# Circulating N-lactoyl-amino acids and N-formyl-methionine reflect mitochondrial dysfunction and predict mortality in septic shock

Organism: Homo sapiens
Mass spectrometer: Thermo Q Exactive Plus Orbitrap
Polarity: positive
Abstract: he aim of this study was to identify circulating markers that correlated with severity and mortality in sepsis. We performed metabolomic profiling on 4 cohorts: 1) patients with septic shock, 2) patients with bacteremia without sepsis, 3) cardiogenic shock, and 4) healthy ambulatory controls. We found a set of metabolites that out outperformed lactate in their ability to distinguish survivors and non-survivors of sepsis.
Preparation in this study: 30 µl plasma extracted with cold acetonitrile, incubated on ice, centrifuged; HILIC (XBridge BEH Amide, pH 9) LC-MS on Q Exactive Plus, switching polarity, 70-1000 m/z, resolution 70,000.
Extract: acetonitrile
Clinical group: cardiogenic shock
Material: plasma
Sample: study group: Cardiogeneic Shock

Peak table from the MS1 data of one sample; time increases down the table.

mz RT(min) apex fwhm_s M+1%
90.091 4.87 1.2e5 42 -
118.105 4.87 1.2e5 6 -
307.095 4.87 1.0e5 6 -
782.567 4.87 9.0e4 8 -
93.021 4.87 6.4e4 14 -
337.142 4.87 5.5e4 12 -
453.117 4.89 8.6e5 7 16
155.081 4.89 6.0e5 7 -
319.186 4.89 5.3e5 5 -
119.083 4.89 4.4e5 9 -
161.094 4.89 2.9e5 7 -
725.128 4.89 2.5e5 5 -
162.050 4.89 1.5e5 8 -
641.317 4.89 1.4e5 7 -
219.146 4.89 1.1e5 5 -
600.113 4.89 1.0e5 6 -
175.071 4.89 8.9e4 6 -
96.081 4.89 7.1e4 7 -
140.071 4.89 7.0e4 5 -
372.139 4.89 6.9e4 6 -
759.572 4.89 6.3e4 9 -
211.144 4.89 5.9e4 6 -
591.315 4.89 5.4e4 9 -
213.100 4.89 5.3e4 6 -
786.599 4.89 4.6e4 7 -
147.113 4.89 4.5e4 12 -
243.101 4.91 1.0e6 7 -
523.047 4.91 9.1e5 6 11
773.077 4.91 6.9e5 5 -
108.011 4.91 4.8e5 6 -
167.048 4.91 4.5e5 7 -
493.130 4.91 4.1e5 5 -
169.061 4.91 3.0e5 15 -
127.021 4.91 2.6e5 6 -
795.058 4.91 2.3e5 6 -
158.081 4.91 2.3e5 6 -
775.073 4.91 2.3e5 5 -
98.035 4.91 2.2e5 13 -
130.050 4.91 1.7e5 9 -
618.144 4.91 1.7e5 5 -
315.127 4.91 1.5e5 7 -
187.071 4.91 1.0e5 5 -
237.087 4.91 7.2e4 11 -
251.036 4.93 8.2e5 6 -
398.033 4.93 8.0e5 7 -
294.154 4.93 6.7e5 7 -
85.028 4.93 6.4e5 7 -
104.082 4.93 5.4e5 6 -
300.175 4.93 3.3e5 7 -
273.018 4.93 3.2e5 7 -
218.092 4.93 1.9e5 8 -
670.043 4.93 1.7e5 5 -
143.049 4.93 1.6e5 6 -
127.019 4.93 1.6e5 6 -
376.051 4.93 1.4e5 5 -
817.040 4.93 1.2e5 6 -
163.978 4.93 1.2e5 6 -
134.081 4.93 9.7e4 5 -
150.000 4.93 9.0e4 12 -
120.102 4.93 6.8e4 5 -
97.076 4.93 4.8e4 14 -
76.039 4.93 3.7e4 11 -
114.055 4.95 9.0e5 7 -
316.136 4.95 6.6e5 8 16
154.047 4.95 5.5e5 5 -
125.071 4.95 4.8e5 8 -
86.060 4.95 4.3e5 8 -
420.015 4.95 4.2e5 6 -
322.156 4.95 3.4e5 8 -
132.066 4.95 3.2e5 6 -
545.029 4.95 2.3e5 5 -
381.105 4.95 2.1e5 7 -
172.073 4.95 1.9e5 5 -
305.124 4.95 1.8e5 6 -
397.080 4.95 1.2e5 7 -
567.012 4.95 1.1e5 4 -
254.161 4.95 1.0e5 9 -
98.071 4.95 7.4e4 33 -
692.026 4.95 6.7e4 5 -
316.982 4.97 2.8e5 6 -
441.996 4.97 2.8e5 5 -
185.960 4.97 2.7e5 6 -
295.000 4.97 2.4e5 6 -
180.102 4.97 1.2e5 6 -
202.144 4.97 1.1e5 7 -
171.981 4.97 9.6e4 7 -
143.082 4.97 9.2e4 13 -
350.049 4.97 8.0e4 9 -
288.155 4.97 6.4e4 7 -
82.052 4.97 5.4e4 7 -
205.121 4.99 9.3e5 7 -
347.217 4.99 7.5e5 6 -
410.257 4.99 6.8e5 5 -
229.124 4.99 4.2e5 6 -
321.202 4.99 3.9e5 6 -
167.031 4.99 2.9e5 6 -
350.236 4.99 2.1e5 4 -
208.139 4.99 1.8e5 6 -
220.004 4.99 1.4e5 5 -
415.064 4.99 1.3e5 6 -
221.076 4.99 9.8e4 12 -
196.023 5.01 6.0e5 8 -
95.060 5.01 3.3e5 5 -
82.065 5.01 2.3e5 7 -
116.111 5.01 1.8e5 14 -
262.069 5.01 1.4e5 5 -
254.111 5.01 7.7e4 6 -
252.115 5.03 6.4e5 6 -
116.028 5.03 4.8e5 7 -
204.221 5.03 3.2e5 7 -
359.124 5.03 2.4e5 19 -
230.152 5.03 2.0e5 6 -
251.136 5.03 2.0e5 5 -
156.042 5.03 1.4e5 5 -
219.026 5.04 9.8e5 17 9
233.063 5.04 9.6e5 7 -
211.069 5.04 9.3e5 6 -
175.108 5.04 6.3e5 7 -
195.074 5.04 4.8e5 5 -
421.073 5.04 4.3e5 6 -
228.010 5.04 3.4e5 6 -
408.073 5.04 3.4e5 6 -
203.041 5.04 3.3e5 10 -
200.035 5.04 3.2e5 6 -
231.134 5.04 2.4e5 6 -
188.176 5.04 2.3e5 22 -
414.094 5.04 2.2e5 8 -
372.066 5.04 2.2e5 7 -
433.236 5.04 1.9e5 6 -
193.058 5.04 1.7e5 6 -
411.049 5.04 1.7e5 6 -
430.161 5.04 1.7e5 9 -
189.087 5.04 1.4e5 7 -
226.069 5.04 1.4e5 7 -
501.198 5.04 1.3e5 12 -
126.091 5.04 1.2e5 10 -
329.207 5.04 8.6e4 9 -
199.069 5.06 9.7e5 5 -
224.113 5.06 6.2e5 8 -
443.166 5.06 6.0e5 9 20
134.092 5.06 5.9e5 7 -
158.092 5.06 4.8e5 6 -
131.081 5.06 4.5e5 8 -
160.108 5.06 4.0e5 7 -
219.047 5.06 3.7e5 6 -
98.060 5.06 3.0e5 9 -
395.156 5.06 2.5e5 10 -
230.133 5.06 2.1e5 10 -
670.316 5.06 1.4e5 5 -
176.128 5.06 1.4e5 6 -
225.067 5.06 1.3e5 7 -
203.149 5.06 1.1e5 8 -
87.055 5.06 7.9e4 22 -
188.103 5.06 7.7e4 5 -
477.213 5.06 7.6e4 9 -
389.136 5.08 9.6e5 12 8
383.115 5.08 9.5e5 10 15
145.097 5.08 4.4e5 8 -
157.097 5.08 4.0e5 10 -
124.043 5.08 2.9e5 6 -
396.126 5.08 2.5e5 13 -
541.083 5.08 1.6e5 7 -
418.131 5.08 1.3e5 7 -
303.191 5.08 1.3e5 8 -
413.096 5.08 1.1e5 13 -
103.050 5.08 8.7e4 15 -
153.066 5.08 8.1e4 27 -
397.122 5.10 9.0e5 13 8
391.101 5.10 8.7e5 14 12
174.087 5.10 7.5e5 15 -
118.122 5.10 7.4e5 12 -
116.062 5.10 5.9e5 5 -
643.379 5.10 5.6e5 6 49
174.124 5.10 5.6e5 6 -
221.063 5.10 5.0e5 14 -
161.128 5.10 4.8e5 9 -
178.053 5.10 2.5e5 9 -
277.118 5.10 2.4e5 5 -
390.105 5.10 2.2e5 14 -
359.135 5.10 1.8e5 9 -
177.087 5.10 1.1e5 9 -
407.075 5.10 9.5e4 17 -
318.181 5.10 8.9e4 19 -
230.113 5.10 8.6e4 5 -
136.043 5.10 7.9e4 8 -
217.118 5.10 7.2e4 18 -
100.039 5.10 6.3e4 34 -
95.060 5.12 6.7e5 7 -
509.163 5.12 6.6e5 5 24
345.129 5.12 6.0e5 9 19
96.068 5.12 5.1e5 6 -
504.207 5.12 3.4e5 6 -
333.177 5.12 3.2e5 5 -
261.088 5.12 2.8e5 14 -
403.142 5.12 2.5e5 12 -
117.078 5.12 2.4e5 8 -
328.102 5.12 2.4e5 10 -
243.095 5.12 2.1e5 5 -
227.083 5.12 1.9e5 14 -
663.299 5.12 1.6e5 7 66
758.569 5.12 1.5e5 19 -
256.300 5.12 1.4e5 22 -
273.058 5.12 1.4e5 5 -
256.069 5.12 1.3e5 5 -
365.105 5.12 1.2e5 8 -
185.056 5.12 1.1e5 15 -
113.071 5.12 1.0e5 23 -
394.171 5.12 1.0e5 5 -
99.067 5.12 9.1e4 16 -
206.101 5.12 8.8e4 13 -
810.600 5.12 7.8e4 15 -
483.147 5.12 7.7e4 6 -
237.087 5.12 7.0e4 9 -
413.083 5.12 6.4e4 8 -
224.095 5.12 5.2e4 15 -
201.087 5.14 7.8e5 7 -
204.087 5.14 7.8e5 7 8
114.066 5.14 6.7e5 19 -
80.948 5.14 6.7e5 9 -
238.155 5.14 4.7e5 7 14
197.053 5.14 4.4e5 9 -
150.077 5.14 4.0e5 6 -
186.076 5.14 3.3e5 7 -
159.076 5.14 3.2e5 7 -
221.113 5.14 2.6e5 6 -
82.945 5.14 2.2e5 9 -
126.055 5.14 2.1e5 12 -
133.061 5.14 1.9e5 6 -
116.086 5.14 1.7e5 5 -
115.050 5.14 1.6e5 6 -
118.065 5.14 1.4e5 12 -
591.315 5.14 1.3e5 9 -
289.089 5.14 1.3e5 6 -
220.118 5.14 1.2e5 6 -
241.129 5.14 1.1e5 8 -
519.101 5.14 1.1e5 9 -
96.922 5.14 1.0e5 7 -
331.129 5.14 9.0e4 9 -
133.097 5.14 8.7e4 12 -
183.077 5.14 7.8e4 7 -
155.082 5.14 7.5e4 12 -
118.081 5.14 7.2e4 8 -
185.092 5.14 6.5e4 14 -
786.600 5.14 6.3e4 16 -
641.317 5.14 6.0e4 7 -
145.108 5.14 5.1e4 7 -
156.077 5.16 1.0e6 15 -
123.055 5.16 1.0e6 6 -
161.092 5.16 8.0e5 6 -
150.058 5.16 6.9e5 8 -
152.071 5.16 6.1e5 10 -
119.016 5.16 4.8e5 7 -
334.093 5.16 4.0e5 7 -
119.049 5.16 3.0e5 13 -
175.071 5.16 2.4e5 6 -
340.113 5.16 2.4e5 9 -
84.044 5.16 2.4e5 35 -
133.032 5.16 2.1e5 9 -
158.045 5.16 2.1e5 5 -
184.072 5.16 1.4e5 7 -
95.049 5.16 1.2e5 13 -
294.100 5.16 1.2e5 5 -
203.102 5.16 1.2e5 13 -
209.092 5.16 1.1e5 13 -
392.166 5.16 1.0e5 8 -
386.146 5.16 1.0e5 7 -
371.125 5.16 9.2e4 8 -
415.132 5.16 7.4e4 9 -
101.071 5.16 6.9e4 21 -
183.052 5.16 6.9e4 7 -
107.049 5.16 6.6e4 12 -
187.071 5.16 6.3e4 15 -
225.207 5.16 5.8e4 6 -
121.065 5.16 4.8e4 9 -
183.096 5.16 4.4e4 14 -
145.050 5.18 8.3e5 9 7
123.044 5.18 6.5e5 12 -
111.055 5.18 6.0e5 13 -
317.056 5.18 5.8e5 12 13
188.071 5.18 5.5e5 14 12
89.042 5.18 5.1e5 9 -
97.028 5.18 5.0e5 9 -
127.039 5.18 4.8e5 8 -
151.070 5.18 4.3e5 8 -
225.047 5.18 4.2e5 14 -
194.118 5.18 4.0e5 35 -
144.066 5.18 3.8e5 13 -
168.096 5.18 3.7e5 12 -
163.060 5.18 3.3e5 8 -
172.071 5.18 2.8e5 8 -
91.054 5.18 2.6e5 14 -
102.045 5.18 2.3e5 8 -
238.074 5.18 2.3e5 6 -
239.106 5.18 2.0e5 10 -
339.038 5.18 2.0e5 9 -
269.074 5.18 1.9e5 6 -
109.029 5.18 1.9e5 8 -
203.114 5.18 1.6e5 7 -
133.059 5.18 1.6e5 8 -
169.080 5.18 1.4e5 7 -
96.044 5.18 1.3e5 18 -
463.157 5.18 1.2e5 5 -
530.148 5.18 1.1e5 6 -
203.036 5.18 1.1e5 8 -
175.119 5.18 1.1e5 20 -
185.103 5.18 1.1e5 9 -
184.133 5.18 1.0e5 5 -
317.098 5.18 1.0e5 6 -
246.145 5.18 1.0e5 5 -
293.098 5.18 1.0e5 7 -
99.044 5.18 9.9e4 13 -
192.087 5.18 7.9e4 15 -
82.053 5.18 7.9e4 12 -
103.054 5.18 5.6e4 11 -
214.118 5.18 5.1e4 12 -
86.032 5.18 4.8e4 6 -
162.076 5.20 9.3e5 12 -
166.086 5.20 6.2e5 17 -
205.097 5.20 5.5e5 14 -
120.081 5.20 4.4e5 14 -
174.113 5.20 4.2e5 7 -
130.050 5.20 3.0e5 15 -
203.061 5.20 2.8e5 14 -
178.071 5.20 1.6e5 9 -
196.082 5.20 1.4e5 7 -
160.060 5.20 1.3e5 10 -
281.164 5.20 1.2e5 5 -
218.139 5.20 1.2e5 9 -
150.086 5.20 1.1e5 12 -
479.202 5.20 9.9e4 9 -
254.088 5.20 9.9e4 6 -
301.118 5.20 8.4e4 13 -
76.039 5.20 8.1e4 12 -
255.107 5.20 7.6e4 13 -
315.081 5.20 6.0e4 6 -
784.582 5.20 5.5e4 9 -
88.058 5.20 5.5e4 15 -
217.107 5.20 3.8e4 16 -
74.060 5.22 6.0e5 7 -
88.039 5.22 2.6e5 7 -
192.069 5.22 2.1e5 8 -
188.092 5.22 1.3e5 13 -
281.113 5.22 1.2e5 5 -
224.059 5.22 9.4e4 5 -
105.068 5.22 7.8e4 11 -
297.135 5.22 7.1e4 8 -
372.136 5.24 9.2e5 4 -
263.074 5.24 8.4e5 5 -
80.049 5.24 5.9e5 40 -
245.150 5.24 4.0e5 19 -
396.038 5.24 2.6e5 6 -
283.140 5.24 2.3e5 6 -
202.068 5.24 2.2e5 6 -
321.081 5.24 2.0e5 6 -
147.113 5.24 1.9e5 14 -
285.116 5.24 1.7e5 7 -
307.026 5.24 1.6e5 7 -
231.134 5.24 1.1e5 7 -
431.166 5.24 1.0e5 7 -
224.139 5.24 7.7e4 5 -
180.069 5.24 7.1e4 7 -
249.085 5.24 7.1e4 12 -
126.066 5.24 6.2e4 15 -
180.102 5.24 5.9e4 12 -
288.087 5.24 5.5e4 6 -
314.147 5.24 4.0e4 13 -
308.141 5.26 7.6e5 5 -
114.066 5.26 7.4e5 13 -
245.083 5.26 7.1e5 7 -
413.141 5.26 6.6e5 5 -
191.017 5.26 4.9e5 7 -
146.092 5.26 4.8e5 7 -
169.061 5.26 4.8e5 17 -
229.088 5.26 4.7e5 5 -
182.092 5.26 4.4e5 21 -
142.086 5.26 3.7e5 7 -
164.092 5.26 2.9e5 6 -
324.149 5.26 2.6e5 6 -
81.045 5.26 2.4e5 16 -
349.151 5.26 2.4e5 5 -
110.071 5.26 2.3e5 18 -
191.103 5.26 2.2e5 7 -
190.107 5.26 2.1e5 9 -
161.038 5.26 1.7e5 6 -
402.126 5.26 1.7e5 6 -
240.061 5.26 1.5e5 5 -
782.568 5.26 1.4e5 20 -
202.082 5.26 1.3e5 5 -
359.046 5.26 1.1e5 7 -
170.092 5.26 1.1e5 26 -
124.039 5.26 1.1e5 20 -
271.092 5.26 1.0e5 5 -
267.120 5.26 9.5e4 8 -
244.093 5.26 9.4e4 6 -
112.051 5.26 8.9e4 13 -
110.060 5.26 8.5e4 17 -
136.062 5.26 7.2e4 18 -
189.123 5.26 7.2e4 8 -
82.065 5.26 6.9e4 6 -
208.064 5.26 6.2e4 6 -
